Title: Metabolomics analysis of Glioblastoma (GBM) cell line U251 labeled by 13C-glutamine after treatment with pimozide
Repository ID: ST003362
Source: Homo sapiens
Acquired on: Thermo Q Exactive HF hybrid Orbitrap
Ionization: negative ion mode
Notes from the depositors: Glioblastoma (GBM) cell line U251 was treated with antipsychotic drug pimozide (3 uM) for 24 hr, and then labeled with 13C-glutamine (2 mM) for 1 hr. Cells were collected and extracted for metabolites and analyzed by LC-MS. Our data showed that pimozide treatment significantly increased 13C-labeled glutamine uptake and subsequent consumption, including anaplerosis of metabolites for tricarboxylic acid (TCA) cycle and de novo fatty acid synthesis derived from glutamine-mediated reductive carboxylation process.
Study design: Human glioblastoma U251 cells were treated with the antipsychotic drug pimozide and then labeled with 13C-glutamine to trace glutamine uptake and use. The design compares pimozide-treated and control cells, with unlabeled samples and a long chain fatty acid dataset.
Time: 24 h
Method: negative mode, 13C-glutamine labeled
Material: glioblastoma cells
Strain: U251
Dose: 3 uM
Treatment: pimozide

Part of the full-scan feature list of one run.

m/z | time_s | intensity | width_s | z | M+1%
481.976 | 83 | 2.3e6 | 4 | - | -
96.960 | 83 | 1.8e6 | 19 | - | -
192.034 | 83 | 3.2e6 | 4 | - | -
195.051 | 83 | 2.5e6 | 4 | 1 | 9
505.988 | 83 | 1.4e8 | 3 | 1 | 13
482.960 | 83 | 1.2e7 | 2 | 1 | 12
236.023 | 83 | 3.5e6 | 4 | 1 | 9
528.470 | 83 | 2.5e6 | 3 | - | -
528.972 | 83 | 4.2e6 | 4 | - | -
538.960 | 84 | 4.4e6 | 4 | 1 | 10
133.014 | 84 | 2.8e6 | 3 | 1 | 5
184.986 | 84 | 2.4e6 | 3 | 1 | 4
527.969 | 84 | 3.8e7 | 4 | - | -
308.098 | 84 | 9.0e6 | 3 | 1 | 12
326.064 | 84 | 3.1e6 | 3 | 1 | 11
245.043 | 84 | 2.4e6 | 3 | 1 | 7
290.087 | 84 | 2.0e6 | 3 | - | -
543.941 | 84 | 2.4e6 | 4 | 1 | 17
425.080 | 84 | 2.1e6 | 2 | 1 | 19
549.951 | 85 | 3.9e6 | 5 | - | -
166.018 | 85 | 9.8e6 | 2 | 1 | 4
347.075 | 85 | 4.4e6 | 2 | 1 | 13
269.054 | 85 | 3.6e6 | 2 | 1 | 9
87.009 | 86 | 4.3e6 | 5 | 1 | 4
190.018 | 87 | 3.1e6 | 4 | - | -
112.040 | 87 | 3.0e6 | 4 | - | -
261.072 | 88 | 1.9e6 | 2 | 1 | 12
164.836 | 88 | 1.2e7 | 4 | - | -
158.847 | 88 | 2.5e6 | 4 | - | -
160.842 | 88 | 4.2e7 | 4 | - | -
162.839 | 88 | 3.9e7 | 4 | 1 | 2
197.808 | 88 | 1.6e7 | 4 | 1 | 2
195.811 | 88 | 1.3e7 | 3 | 1 | 2
119.035 | 89 | 2.4e6 | 2 | - | -
162.023 | 89 | 3.7e6 | 2 | - | -
132.030 | 90 | 2.2e6 | 2 | - | -
136.044 | 90 | 2.1e6 | 2 | - | -
175.036 | 90 | 3.2e6 | 2 | 1 | 6
179.049 | 90 | 3.1e6 | 2 | - | -
521.982 | 91 | 1.6e7 | 4 | 1 | 12
543.965 | 91 | 6.1e6 | 4 | 1 | 13
137.028 | 91 | 1.6e8 | 3 | - | -
133.014 | 91 | 1.5e8 | 3 | 1 | 6
192.034 | 91 | 2.7e6 | 2 | 1 | 8
119.017 | 92 | 8.4e6 | 3 | - | -
118.014 | 92 | 2.5e6 | 3 | - | -
136.024 | 92 | 4.8e7 | 3 | - | -
115.004 | 92 | 7.9e6 | 3 | 1 | 6
190.973 | 92 | 4.1e6 | 3 | - | -
293.031 | 92 | 3.5e6 | 2 | - | -
289.017 | 92 | 1.8e6 | 2 | 1 | 9
194.986 | 92 | 3.9e6 | 3 | - | -
322.044 | 94 | 9.8e6 | 2 | 1 | 11
191.020 | 94 | 5.3e6 | 2 | 1 | 8
195.033 | 94 | 3.8e6 | 2 | - | -
426.022 | 95 | 1.9e7 | 2 | 1 | 12
483.980 | 95 | 2.4e6 | 3 | 1 | 14
144.030 | 96 | 3.0e6 | 2 | 1 | 6
103.004 | 96 | 2.7e6 | 2 | 1 | 3
195.811 | 97 | 6.8e6 | 3 | - | -
160.842 | 97 | 1.6e7 | 3 | 1 | 2
197.808 | 97 | 8.2e6 | 3 | 1 | 2
164.836 | 97 | 4.7e6 | 3 | - | -
217.083 | 97 | 2.8e6 | 2 | 1 | 9
117.019 | 97 | 2.2e6 | 1 | - | -
146.046 | 98 | 1.1e8 | 2 | 1 | 6
204.004 | 98 | 7.3e6 | 1 | 1 | 6
214.033 | 98 | 3.1e6 | 1 | - | -
293.099 | 98 | 3.0e6 | 1 | 1 | 11
98.025 | 98 | 2.4e6 | 2 | 1 | 5
116.035 | 98 | 4.1e6 | 2 | 1 | 5
307.123 | 99 | 1.8e6 | 1 | 1 | 15
112.986 | 99 | 2.0e7 | 15 | 1 | 2
192.033 | 99 | 7.7e6 | 1 | 1 | 10
157.012 | 99 | 3.2e6 | 2 | - | -
146.983 | 99 | 2.4e6 | 2 | - | -
112.040 | 100 | 1.7e7 | 1 | 1 | 5
190.018 | 100 | 1.4e7 | 1 | - | -
105.038 | 100 | 5.1e6 | 1 | - | -
275.088 | 100 | 3.7e6 | 1 | 1 | 12
155.010 | 100 | 1.9e6 | 1 | - | -
285.121 | 100 | 1.9e6 | 1 | - | -
150.031 | 100 | 2.4e7 | 1 | - | -
145.014 | 100 | 9.8e6 | 1 | 1 | 7
206.067 | 100 | 4.7e6 | 1 | 1 | 8
173.009 | 100 | 3.2e6 | 1 | - | -
201.038 | 100 | 3.0e6 | 1 | - | -
323.028 | 100 | 2.8e6 | 1 | 1 | 9
101.024 | 100 | 2.1e6 | 2 | - | -
148.024 | 100 | 1.8e6 | 1 | - | -
175.025 | 100 | 1.8e6 | 1 | 1 | 7
89.024 | 100 | 2.7e8 | 1 | 1 | 3
174.041 | 100 | 2.5e8 | 1 | 1 | 7
231.062 | 100 | 8.1e6 | 1 | 1 | 9
130.051 | 100 | 7.8e6 | 1 | 1 | 5
116.072 | 100 | 7.7e6 | 2 | 1 | 6
261.072 | 100 | 5.3e6 | 1 | 1 | 12
178.054 | 100 | 5.1e6 | 1 | 1 | 18
259.004 | 100 | 4.6e6 | 1 | 1 | 8
233.030 | 100 | 2.2e6 | 1 | 1 | 7
742.068 | 100 | 2.0e6 | 1 | 1 | 25
187.072 | 100 | 1.9e6 | 1 | - | -
177.051 | 100 | 1.8e6 | 1 | - | -
146.028 | 100 | 1.8e6 | 2 | - | -
662.101 | 100 | 7.0e6 | 1 | 1 | 29
442.016 | 100 | 4.7e6 | 2 | 1 | 13
540.052 | 100 | 1.9e6 | 1 | 1 | 19
613.161 | 100 | 4.6e6 | 1 | 1 | 29
311.093 | 100 | 1.2e8 | 3 | 1 | 6
618.177 | 100 | 5.9e6 | 1 | 1 | 22
309.087 | 100 | 4.8e6 | 3 | - | -
623.194 | 100 | 1.8e6 | 2 | 1 | 19
306.076 | 101 | 2.0e8 | 3 | 1 | 12
148.044 | 101 | 5.8e6 | 2 | - | -
310.090 | 101 | 4.3e6 | 3 | - | -
635.142 | 101 | 1.9e6 | 3 | 1 | 26
333.075 | 101 | 8.9e6 | 4 | - | -
640.159 | 101 | 2.4e6 | 3 | 1 | 18
328.058 | 101 | 1.4e7 | 4 | 1 | 12
217.083 | 101 | 4.2e6 | 3 | 1 | 9
386.017 | 103 | 2.0e6 | 4 | 1 | 15
147.030 | 104 | 1.8e7 | 3 | 1 | 6
152.047 | 104 | 4.9e6 | 3 | - | -
129.019 | 104 | 2.8e6 | 3 | 1 | 6
287.994 | 104 | 2.1e6 | 3 | 1 | 7
92.928 | 105 | 7.5e6 | 20 | - | -
164.836 | 106 | 4.2e6 | 7 | - | -
160.842 | 106 | 1.4e7 | 7 | 1 | 2
197.808 | 106 | 8.3e6 | 6 | - | -
195.811 | 106 | 6.9e6 | 5 | 1 | 2
199.805 | 106 | 3.8e6 | 6 | 1 | 3
112.986 | 106 | 1.6e7 | 86 | - | -
94.925 | 106 | 5.3e6 | 20 | - | -
102.957 | 106 | 4.8e6 | 30 | - | -
191.020 | 111 | 4.1e7 | 5 | 1 | 8
195.033 | 111 | 2.9e7 | 5 | - | -
196.036 | 111 | 1.1e7 | 5 | 1 | 8
194.030 | 111 | 8.7e6 | 5 | - | -
111.009 | 111 | 1.8e6 | 5 | 1 | 8
221.082 | 132 | 1.1e7 | 1 | 1 | 13
242.176 | 135 | 8.7e6 | 2 | - | -
133.052 | 142 | 1.1e7 | 8 | - | -
128.035 | 142 | 2.9e6 | 8 | 1 | 6
214.145 | 144 | 2.5e6 | 1 | 1 | 12
306.076 | 151 | 3.4e7 | 17 | 1 | 12
311.093 | 151 | 2.1e7 | 19 | 1 | 6
115.004 | 156 | 2.9e6 | 4 | 1 | 6
119.017 | 156 | 2.9e6 | 4 | - | -
191.020 | 159 | 1.7e7 | 18 | - | -
195.033 | 159 | 1.2e7 | 19 | - | -
194.030 | 159 | 3.5e6 | 19 | - | -
193.026 | 160 | 1.9e6 | 18 | - | -
196.036 | 160 | 4.5e6 | 18 | 1 | 7
133.052 | 168 | 5.0e6 | 33 | - | -
188.056 | 179 | 3.3e6 | 6 | 1 | 8
208.028 | 180 | 2.7e6 | 5 | - | -
195.811 | 201 | 1.6e7 | 34 | - | -
199.805 | 201 | 9.2e6 | 35 | 1 | 2
205.840 | 201 | 3.2e6 | 26 | - | -
207.837 | 201 | 3.1e6 | 26 | - | -
255.822 | 202 | 2.2e6 | 36 | - | -
257.819 | 202 | 2.2e6 | 36 | - | -
197.808 | 207 | 2.0e7 | 35 | - | -
117.019 | 211 | 1.8e6 | 19 | 1 | 6
130.087 | 211 | 2.6e6 | 6 | 1 | 7
208.028 | 217 | 2.2e6 | 14 | - | -
180.067 | 217 | 9.0e6 | 7 | 1 | 10
279.038 | 218 | 1.8e6 | 6 | 1 | 11
188.056 | 220 | 6.2e6 | 15 | 1 | 8
320.062 | 222 | 2.7e7 | 7 | 1 | 12
302.051 | 222 | 6.4e6 | 7 | 1 | 13
342.044 | 222 | 2.2e6 | 9 | 1 | 12
168.067 | 229 | 2.5e6 | 23 | 1 | 9
105.960 | 241 | 2.9e6 | 2 | 1 | 1
113.003 | 241 | 9.3e6 | 2 | 1 | 1
112.006 | 241 | 2.3e6 | 2 | - | -
248.973 | 242 | 4.6e6 | 2 | 1 | 2
180.067 | 245 | 1.4e7 | 19 | - | -
265.147 | 249 | 2.3e6 | 2 | 1 | 13
182.009 | 250 | 2.9e6 | 2 | 1 | 7
162.982 | 250 | 2.6e6 | 2 | 1 | 4
135.971 | 251 | 1.3e7 | 2 | 1 | 2
130.087 | 251 | 9.0e6 | 28 | 1 | 7
302.051 | 255 | 3.7e6 | 17 | - | -
321.065 | 255 | 1.9e6 | 17 | 1 | 21
112.986 | 257 | 2.0e7 | 3 | 1 | 2
320.062 | 257 | 1.5e7 | 17 | - | -
182.988 | 257 | 2.3e6 | 3 | 1 | 3
144.992 | 257 | 1.9e6 | 2 | - | -
68.996 | 257 | 2.8e6 | 2 | 1 | 1
116.929 | 264 | 4.1e6 | 25 | - | -
115.921 | 264 | 3.0e6 | 12 | 1 | 11
134.895 | 265 | 4.4e6 | 12 | - | -
190.054 | 268 | 4.2e6 | 3 | 1 | 8
85.004 | 269 | 9.4e6 | 166 | 1 | 2
182.989 | 269 | 3.2e6 | 5 | 1 | 3
100.934 | 271 | 6.2e6 | 12 | - | -
144.923 | 272 | 4.2e6 | 12 | - | -
199.805 | 276 | 5.2e6 | 15 | 1 | 3
129.056 | 276 | 2.7e6 | 10 | - | -
89.024 | 276 | 1.3e8 | 4 | 1 | 3
197.808 | 276 | 1.1e7 | 15 | - | -
157.012 | 276 | 2.2e6 | 5 | - | -
243.968 | 276 | 2.0e7 | 5 | - | -
195.811 | 276 | 9.4e6 | 15 | - | -
201.038 | 276 | 2.0e6 | 3 | - | -
244.969 | 277 | 3.2e6 | 5 | - | -
99.926 | 279 | 9.1e6 | 9 | - | -
255.822 | 281 | 1.9e6 | 17 | - | -
257.819 | 281 | 1.8e6 | 17 | - | -
100.934 | 281 | 5.3e6 | 5 | - | -
144.923 | 282 | 3.6e6 | 4 | - | -
115.921 | 282 | 2.6e6 | 4 | 1 | 11
241.144 | 283 | 1.9e6 | 2 | 1 | 13
130.051 | 284 | 2.5e6 | 2 | 1 | 5
149.995 | 284 | 2.4e6 | 1 | 1 | 7
162.023 | 284 | 4.6e6 | 1 | 1 | 5
159.066 | 284 | 2.1e6 | 1 | 1 | 7
248.973 | 284 | 7.5e6 | 1 | 1 | 2
113.003 | 284 | 2.5e6 | 1 | - | -
145.051 | 284 | 2.7e6 | 1 | 1 | 7
115.040 | 284 | 2.2e6 | 2 | 1 | 5
131.035 | 285 | 5.8e6 | 1 | 1 | 6
135.971 | 286 | 2.2e6 | 1 | 1 | 2
112.986 | 287 | 2.7e7 | 1 | 1 | 2
68.996 | 287 | 4.4e6 | 1 | 1 | 1
332.096 | 287 | 5.1e6 | 1 | 1 | 13
192.034 | 287 | 7.3e6 | 2 | 1 | 6
165.019 | 288 | 1.3e7 | 1 | 1 | 9
121.029 | 288 | 3.2e6 | 1 | 1 | 8
411.144 | 288 | 2.8e6 | 2 | 1 | 18
254.080 | 288 | 5.6e6 | 2 | 1 | 10
218.103 | 289 | 2.2e8 | 2 | 1 | 10
437.214 | 289 | 4.4e7 | 1 | 1 | 20
318.028 | 289 | 6.3e6 | 2 | 1 | 22
286.090 | 289 | 2.6e6 | 2 | 1 | 12
459.195 | 289 | 1.8e6 | 1 | 1 | 23
281.099 | 289 | 9.5e6 | 2 | 1 | 11
197.808 | 289 | 8.4e6 | 7 | - | -
195.811 | 289 | 6.9e6 | 7 | - | -
134.895 | 289 | 3.0e6 | 24 | - | -
199.805 | 289 | 3.8e6 | 8 | - | -
61.988 | 290 | 5.6e6 | 6 | - | -
115.004 | 290 | 2.1e6 | 1 | 1 | 4
100.961 | 290 | 2.1e6 | 2 | - | -
100.934 | 291 | 5.4e6 | 17 | - | -
144.923 | 292 | 3.5e6 | 17 | - | -
115.921 | 292 | 2.5e6 | 17 | - | -
117.019 | 294 | 8.4e6 | 2 | 1 | 5
121.033 | 294 | 7.3e6 | 2 | - | -
75.009 | 295 | 2.0e6 | 3 | 1 | 2
99.926 | 295 | 2.9e6 | 16 | - | -
153.982 | 297 | 1.8e6 | 2 | 1 | 2
257.819 | 298 | 5.7e6 | 16 | - | -
255.822 | 298 | 5.7e6 | 16 | - | -
161.046 | 300 | 1.1e7 | 3 | 1 | 7
133.052 | 303 | 2.0e7 | 4 | - | -
128.035 | 303 | 5.2e6 | 4 | 1 | 6
146.046 | 305 | 1.9e6 | 3 | - | -
353.048 | 306 | 2.8e6 | 2 | 1 | 21
243.899 | 307 | 5.2e6 | 2 | - | -
245.894 | 307 | 1.9e6 | 2 | 1 | 5
61.988 | 307 | 3.8e7 | 2 | 1 | 0
146.966 | 307 | 2.7e6 | 3 | - | -
87.009 | 309 | 1.8e6 | 5 | 1 | 4
302.066 | 317 | 3.3e6 | 3 | 1 | 11
312.094 | 317 | 5.4e6 | 2 | 1 | 12
279.038 | 318 | 6.9e6 | 3 | 1 | 10
243.062 | 318 | 2.8e6 | 3 | 1 | 10
177.022 | 325 | 3.2e6 | 4 | - | -
173.009 | 325 | 4.3e6 | 4 | 1 | 8
194.906 | 332 | 1.7e6 | 13 | - | -
134.047 | 334 | 2.2e6 | 3 | 1 | 6
231.931 | 335 | 2.1e6 | 24 | - | -
80.917 | 338 | 3.9e6 | 3 | - | -
78.919 | 338 | 3.8e6 | 3 | - | -
301.769 | 338 | 3.0e6 | 2 | 1 | 8
299.771 | 338 | 1.9e6 | 2 | 1 | 7
188.056 | 342 | 1.1e7 | 4 | 1 | 8
146.046 | 343 | 1.1e7 | 8 | 1 | 5
147.030 | 343 | 5.9e6 | 7 | 1 | 6
267.073 | 343 | 2.9e6 | 3 | 1 | 11
166.018 | 344 | 2.3e6 | 3 | - | -
208.028 | 348 | 1.3e7 | 3 | 1 | 6
149.008 | 348 | 2.6e6 | 6 | - | -
164.072 | 349 | 4.2e7 | 3 | 1 | 10
153.869 | 349 | 2.9e6 | 5 | - | -
155.866 | 349 | 1.9e6 | 4 | - | -
201.802 | 352 | 3.7e6 | 4 | - | -
193.815 | 352 | 1.9e6 | 4 | - | -
197.808 | 352 | 3.8e7 | 4 | - | -
195.811 | 352 | 3.2e7 | 4 | - | -
199.805 | 352 | 1.8e7 | 4 | - | -
255.822 | 353 | 1.9e7 | 4 | - | -
257.819 | 353 | 1.8e7 | 5 | - | -
259.815 | 353 | 6.3e6 | 4 | - | -
130.087 | 356 | 1.8e7 | 3 | 1 | 6
174.041 | 356 | 2.9e7 | 10 | - | -
175.044 | 357 | 1.9e6 | 10 | - | -
255.822 | 359 | 1.5e7 | 4 | - | -
257.819 | 359 | 1.4e7 | 4 | - | -
197.808 | 359 | 7.8e6 | 4 | 1 | 2
195.811 | 359 | 6.5e6 | 4 | - | -
259.816 | 359 | 4.6e6 | 4 | - | -
140.986 | 360 | 1.8e6 | 60 | - | -
203.083 | 360 | 8.7e6 | 3 | 1 | 12
149.008 | 363 | 3.1e6 | 12 | - | -
147.012 | 363 | 3.7e6 | 57 | - | -
192.034 | 363 | 2.8e6 | 5 | 1 | 7
130.087 | 364 | 1.7e7 | 3 | 1 | 7
226.985 | 364 | 1.9e6 | 11 | - | -
255.822 | 366 | 1.3e7 | 4 | - | -
257.819 | 366 | 1.3e7 | 4 | - | -
259.815 | 366 | 4.4e6 | 4 | - | -
256.059 | 367 | 3.9e6 | 5 | 1 | 10
197.808 | 369 | 1.4e8 | 12 | - | -
195.811 | 369 | 1.2e8 | 12 | - | -
199.805 | 369 | 6.3e7 | 12 | - | -
201.802 | 369 | 1.4e7 | 12 | - | -
193.816 | 369 | 6.7e6 | 12 | - | -
198.808 | 369 | 2.9e6 | 12 | - | -
196.811 | 369 | 2.5e6 | 11 | - | -
187.038 | 370 | 2.7e6 | 5 | - | -
148.044 | 371 | 7.3e6 | 3 | - | -
137.028 | 371 | 7.7e6 | 7 | - | -
133.014 | 371 | 7.6e6 | 7 | - | -
318.061 | 371 | 5.1e6 | 4 | 1 | 12
282.084 | 371 | 2.7e6 | 4 | 1 | 11
191.020 | 371 | 2.5e6 | 6 | 1 | 10
136.024 | 371 | 2.4e6 | 7 | - | -
226.985 | 371 | 4.1e6 | 4 | 1 | 12
172.843 | 372 | 4.3e6 | 11 | - | -
174.840 | 372 | 4.1e6 | 11 | - | -
219.077 | 376 | 3.2e6 | 3 | 1 | 13
354.151 | 377 | 3.0e6 | 3 | 1 | 20
255.822 | 377 | 2.1e7 | 11 | - | -
257.819 | 377 | 1.9e7 | 11 | - | -
259.816 | 377 | 6.4e6 | 11 | - | -
153.869 | 381 | 5.7e6 | 21 | - | -
245.043 | 381 | 3.5e6 | 3 | 1 | 8
168.067 | 381 | 3.0e7 | 2 | 1 | 9
215.033 | 381 | 1.0e7 | 5 | - | -
204.043 | 381 | 7.6e6 | 2 | - | -
155.866 | 381 | 3.9e6 | 21 | - | -
217.029 | 381 | 3.3e6 | 5 | - | -
206.040 | 381 | 2.6e6 | 2 | 1 | 11
150.056 | 381 | 2.9e6 | 2 | - | -
226.985 | 382 | 6.2e6 | 9 | - | -
302.966 | 382 | 6.2e6 | 7 | 1 | 17
338.943 | 382 | 2.2e6 | 7 | 1 | 20
116.072 | 382 | 2.3e6 | 3 | - | -
286.911 | 383 | 3.0e6 | 5 | - | -
260.965 | 383 | 9.9e6 | 9 | 1 | 12
288.908 | 383 | 2.6e6 | 10 | - | -
212.927 | 383 | 2.4e6 | 11 | - | -
224.989 | 384 | 7.1e6 | 9 | - | -
256.059 | 385 | 2.3e7 | 3 | 1 | 8
228.010 | 386 | 1.9e6 | 8 | 1 | 10
136.892 | 386 | 5.9e6 | 13 | - | -
192.034 | 387 | 2.1e7 | 9 | 1 | 7
174.041 | 387 | 4.4e6 | 13 | - | -
262.962 | 387 | 4.2e6 | 9 | - | -
135.895 | 387 | 2.0e6 | 13 | - | -
160.842 | 387 | 6.3e7 | 13 | - | -
162.839 | 387 | 5.9e7 | 13 | 1 | 2
158.847 | 387 | 3.9e6 | 13 | - | -
166.833 | 387 | 2.1e6 | 13 | - | -
134.895 | 387 | 1.7e7 | 13 | - | -
194.906 | 387 | 1.9e6 | 9 | - | -
208.934 | 388 | 3.0e7 | 3 | - | -
210.931 | 388 | 1.6e7 | 10 | - | -
218.067 | 388 | 1.5e7 | 5 | - | -
286.911 | 388 | 3.2e6 | 3 | - | -
209.934 | 388 | 2.9e6 | 3 | - | -
182.989 | 388 | 1.8e6 | 22 | - | -
188.056 | 391 | 7.8e6 | 6 | - | -
217.048 | 391 | 5.0e6 | 3 | - | -
128.960 | 393 | 2.8e6 | 3 | - | -
120.928 | 393 | 3.6e6 | 2 | - | -
256.767 | 394 | 1.1e7 | 2 | - | -
118.931 | 394 | 9.4e6 | 2 | - | -
480.562 | 394 | 5.8e6 | 2 | - | -
558.489 | 394 | 3.6e6 | 2 | - | -
478.564 | 394 | 2.1e6 | 2 | - | -
560.486 | 394 | 2.0e6 | 2 | - | -
412.621 | 394 | 1.9e6 | 2 | - | -
632.422 | 394 | 1.8e6 | 2 | - | -
108.902 | 394 | 1.6e8 | 3 | - | -
110.899 | 394 | 1.2e8 | 3 | - | -
112.896 | 394 | 2.6e7 | 3 | - | -
332.697 | 394 | 2.2e7 | 2 | - | -
334.694 | 394 | 1.8e7 | 2 | - | -
258.764 | 394 | 1.8e7 | 2 | - | -
184.832 | 394 | 1.7e7 | 3 | - | -
182.835 | 394 | 1.5e7 | 3 | - | -
330.700 | 394 | 1.1e7 | 2 | - | -
260.761 | 394 | 1.1e7 | 2 | - | -
408.626 | 394 | 9.3e6 | 2 | - | -
406.629 | 394 | 9.1e6 | 2 | - | -
336.691 | 394 | 8.0e6 | 2 | - | -
